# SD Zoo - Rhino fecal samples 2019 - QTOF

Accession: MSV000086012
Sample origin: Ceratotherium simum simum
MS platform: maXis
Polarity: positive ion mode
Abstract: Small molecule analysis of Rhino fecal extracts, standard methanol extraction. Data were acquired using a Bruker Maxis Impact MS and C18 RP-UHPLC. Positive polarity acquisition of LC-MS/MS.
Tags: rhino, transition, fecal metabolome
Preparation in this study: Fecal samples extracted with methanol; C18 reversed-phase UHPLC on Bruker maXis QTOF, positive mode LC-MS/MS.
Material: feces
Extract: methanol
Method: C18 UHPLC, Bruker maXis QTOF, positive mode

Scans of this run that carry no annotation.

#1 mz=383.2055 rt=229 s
strong (>30%): 383.2057
medium (5-30%): 161.0970 366.2255 381.1494 381.1880 381.2312
weak (<5%): 102.0937 129.1032 151.0731 152.0746 159.0808 178.1236 199.0822 203.0867 209.0786 231.1425 237.1130 264.1104 277.1122 277.1985 297.0595 302.1905 346.2046 363.2880

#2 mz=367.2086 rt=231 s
strong (>30%): 365.1954 367.2079
medium (5-30%): 84.0814 107.0489 107.0901 119.0868 120.0809 123.0431 123.0804 131.0851 133.0995 135.0847 137.0570 138.0553 149.1025 150.0918 179.1220 196.1167 212.0915 235.1303 237.1089 241.0172 248.1644 265.0949 300.2003 307.1181 348.1773 349.2127

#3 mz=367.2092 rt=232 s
strong (>30%): 194.0830 365.1961 367.2106
medium (5-30%): 70.0654 119.0855 125.0964 135.1216 138.0560 138.0965 152.0704 157.0821 165.1249 166.0865 172.1183 173.1363 209.0981 212.0935 229.1199 235.0695 250.1373 313.1565 320.2230 348.1812 349.1952 351.2151

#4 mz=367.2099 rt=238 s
strong (>30%): 367.2098
medium (5-30%): 365.1949
weak (<5%): 67.0562 84.0795 105.0691 109.0994 117.0700 131.0889 135.0835 137.0935 147.0418 148.0778 152.0704 164.0687 176.1056 177.1264 187.0774 189.1314 197.1047 210.0863 222.1161 246.1888 273.0981 334.2361 348.1845 348.2268 365.2522

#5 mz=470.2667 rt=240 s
strong (>30%): 345.1837 470.2659
medium (5-30%): 110.0726 126.0916 156.0780 166.0863 267.1242 344.1746 346.1861 468.3048
weak (<5%): 83.0848 95.0604 180.1057 194.0832 209.0813 225.1105 272.1551 303.1766 347.1890 422.3031 467.2836

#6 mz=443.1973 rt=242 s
strong (>30%): 160.0978 241.0754 259.0871 277.0979
medium (5-30%): 101.0596 112.0775 136.0667 140.0716 142.0868 144.1018 145.0287 177.0566 178.0591 223.0660 228.1590 242.0775 258.1714 260.0931 266.1779 278.1009 295.1113 302.1978 303.2012 372.2439 426.2888 440.3042 441.2488 443.2034

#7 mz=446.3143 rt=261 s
strong (>30%): 160.0981
medium (5-30%): 101.0606 133.1006 136.0627 137.0462 142.0865 156.0772 260.1855 314.2003 332.2096 402.2757
weak (<5%): 81.0704 93.0723 109.1025 110.0740 112.0756 118.0865 121.1038 133.0632 161.0975 173.1272 177.0935 211.1368 291.1965 293.2143 333.2149 428.2970 444.2711

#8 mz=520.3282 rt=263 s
strong (>30%): 520.3296
weak (<5%): 84.0832 101.0601 131.0508 163.1178 166.0885 206.1202 234.1150 237.1101 262.1389 334.0677 348.2187 366.2486 384.2558 385.2585 402.2708 403.2636 420.2807 421.2825 462.1008 477.1227 480.2569 499.2843 500.3400 502.3164 504.2801 517.2913 518.3140

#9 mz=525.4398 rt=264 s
strong (>30%): 525.4400
medium (5-30%): 114.0929 199.1818 467.3918 522.3382
weak (<5%): 86.0960 123.0453 140.1437 171.1478 177.0876 179.1055 216.2092 239.1261 275.2041 282.0968 283.1143 291.1129 298.2409 307.1544 309.1267 311.1371 412.3606 466.3972 468.3920 489.1320 507.4301 508.4115 523.3060

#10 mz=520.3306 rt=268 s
strong (>30%): 520.3284
medium (5-30%): 199.1814 216.2092 364.2615 420.2774 517.2687 517.3105 518.3149
weak (<5%): 143.0853 160.1213 161.1342 175.1490 181.1144 197.0767 229.0766 234.1418 277.1480 345.1283 348.2172 381.1579 402.2657 423.1383 443.1263 500.3078 504.3165 518.2734

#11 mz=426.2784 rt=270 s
strong (>30%): 301.1916 426.2800
medium (5-30%): 86.0975 121.1000 122.0980 126.0924 133.1031 144.1024 149.0993 151.0760 180.1020 211.1404 242.1752 272.1572 290.2082 291.1960 295.1580 300.1868 302.1931 352.2512 375.3006 388.2487 393.3155 406.2598 408.3080 410.2940 411.3290 424.3092

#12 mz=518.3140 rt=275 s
strong (>30%): 518.3133
medium (5-30%): 95.0857 147.1199 382.2426 400.2480 418.2708 419.2657 516.3008
weak (<5%): 107.0886 119.0860 121.1055 130.0884 161.1316 166.0879 167.0732 171.1050 205.0877 219.1241 245.1719 249.1094 329.1660 354.2432 383.2560 386.2740 403.2119 499.3091 500.2831 516.4073

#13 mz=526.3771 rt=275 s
strong (>30%): 526.3796
medium (5-30%): 114.0919 140.1463 198.1988 199.1817 216.2072 331.0831 467.3867 524.3261 524.4133
weak (<5%): 86.0990 105.0703 121.1016 123.0421 125.0984 135.1170 143.0872 163.1108 179.1045 181.1266 261.0832 295.1533 332.0844 413.2824 468.3783 471.1506 480.3319 523.3493

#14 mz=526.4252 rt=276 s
strong (>30%): 331.0835 526.4238
medium (5-30%): 114.0930 140.1468 199.1816 332.0865 467.3874 524.4067
weak (<5%): 72.0437 84.0838 123.0444 123.0816 151.1122 152.1166 175.0328 177.1306 209.0781 216.2091 221.0786 233.1614 253.1470 267.1227 270.0602 316.0587 366.2656 368.2006 523.2899 524.3061

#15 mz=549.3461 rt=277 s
strong (>30%): 299.1768 300.1856 549.3453
medium (5-30%): 301.1889 424.2625 425.2707 426.2718
weak (<5%): 302.1926 547.3319

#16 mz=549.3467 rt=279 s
strong (>30%): 299.1779 300.1850 549.3466
medium (5-30%): 301.1904 424.2635 425.2689 426.2748
weak (<5%): 302.1960 427.2775 546.3386 547.3391

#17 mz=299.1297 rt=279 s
strong (>30%): 107.0500 211.0775 212.0840
medium (5-30%): 95.0860 121.0655 131.0850 133.0666 144.0578 145.0647 159.0814 167.0849 183.0812 194.0725 195.0790 196.0905 197.0609 213.0881 225.0938 239.1053 253.1257
weak (<5%): 141.0683 165.0736 166.0784 169.0662 199.0764 224.0834 271.0668 289.0718

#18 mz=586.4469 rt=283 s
strong (>30%): 508.4142 526.4233 586.4474
medium (5-30%): 123.0433 142.1245 193.0846 195.0976 199.1804 209.0812 227.2157 237.1100 287.1433 293.2135 367.1784 421.3365 466.2456 509.4125 527.4322 550.4242 551.4268 568.4326 569.4326
weak (<5%): 163.1109 244.2388 270.2186 283.1461 293.1459 350.2737

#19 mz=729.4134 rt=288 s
strong (>30%): 305.1293 499.2615
medium (5-30%): 269.1081 287.1187 306.1328 500.2646 501.2672
weak (<5%): 288.1226 323.1401 517.2727

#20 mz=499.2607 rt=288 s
strong (>30%): 269.1089 287.1182 305.1296
medium (5-30%): 251.0963 267.1224 288.1228 306.1342 323.1388 386.2712 499.2643
weak (<5%): 213.0820 231.0915 257.1082 270.1116 307.1268 324.1379 368.2624 404.2847

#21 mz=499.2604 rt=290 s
strong (>30%): 269.1090 287.1179 305.1297
medium (5-30%): 251.0991 288.1221 306.1300 323.1438 368.2649 386.2730 404.2849 497.2607 499.2610
weak (<5%): 133.0984 147.1169 197.0789 231.0904 235.1296 257.1064 271.1197 293.2200 309.1696 311.1909 328.1488 445.2814 478.2187 480.2744 496.2843 497.3999

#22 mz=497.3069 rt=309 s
strong (>30%): 100.0766 240.2079 258.2206 411.3272 439.3571
medium (5-30%): 91.0583 95.0862 107.0871 111.0443 114.0928 121.0639 121.1029 125.0946 128.1081 133.1090 135.1177 137.0945 147.1184 165.0929 171.1187 171.1496 235.1316 275.2031 351.1832 412.3304 440.3612 495.2510 495.3322

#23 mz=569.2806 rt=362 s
strong (>30%): 569.2818
medium (5-30%): 299.2575 509.2559 541.2906 567.2685
weak (<5%): 137.0962 147.0810 163.1131 177.0853 185.1341 209.0828 211.0930 233.1375 269.1481 283.1203 295.1595 309.1694 379.2198 510.2670

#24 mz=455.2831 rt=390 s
strong (>30%): 98.9860 155.0124
medium (5-30%): 83.0876 116.9983 119.0869 121.1056 123.0420 123.1179 133.1026 145.1010 147.1172 161.1347 163.1218 163.1519 173.0233 173.1338 177.1678 179.0701 181.0872 185.1367 189.1320 201.1650 203.1836 313.2816 315.1991 397.2029 453.2648 453.2950

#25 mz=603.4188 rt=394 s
strong (>30%): 603.4154
medium (5-30%): 95.0870 135.1172 171.1158 175.1520 211.1350 275.2020 305.1432 312.2632 600.4119 601.2899 601.3873
weak (<5%): 181.0900 181.1140 223.0949 334.2483 567.3688

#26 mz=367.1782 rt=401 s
strong (>30%): 347.2639 365.2729
medium (5-30%): 107.0869 109.1042 111.0454 119.0852 123.0429 123.0851 137.0602 194.1347 237.1136 309.1702 319.2697 348.2671 365.1367

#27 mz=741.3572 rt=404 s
strong (>30%): 741.3546
medium (5-30%): 739.5319
weak (<5%): 123.0430 137.0597 209.0793 343.1721 353.1972 365.1579 411.2309 421.2368 739.3801 739.4358

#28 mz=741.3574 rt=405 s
strong (>30%): 741.3547
weak (<5%): 89.0598 123.0430 123.0796 133.0904 177.1102 247.2079 349.1777 411.2125 422.2408 427.2412 621.4053 738.4241 739.3799 739.4247 739.5305

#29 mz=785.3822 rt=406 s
strong (>30%): 785.3828
weak (<5%): 87.0432 89.0614 123.1181 133.0887 179.0687 291.2381 383.1758 419.1924 425.2301 665.4342 686.4578 783.3203 783.5549

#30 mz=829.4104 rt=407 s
strong (>30%): 829.4094
weak (<5%): 209.0818 221.1185 247.2102 257.1917 729.4780 827.4196
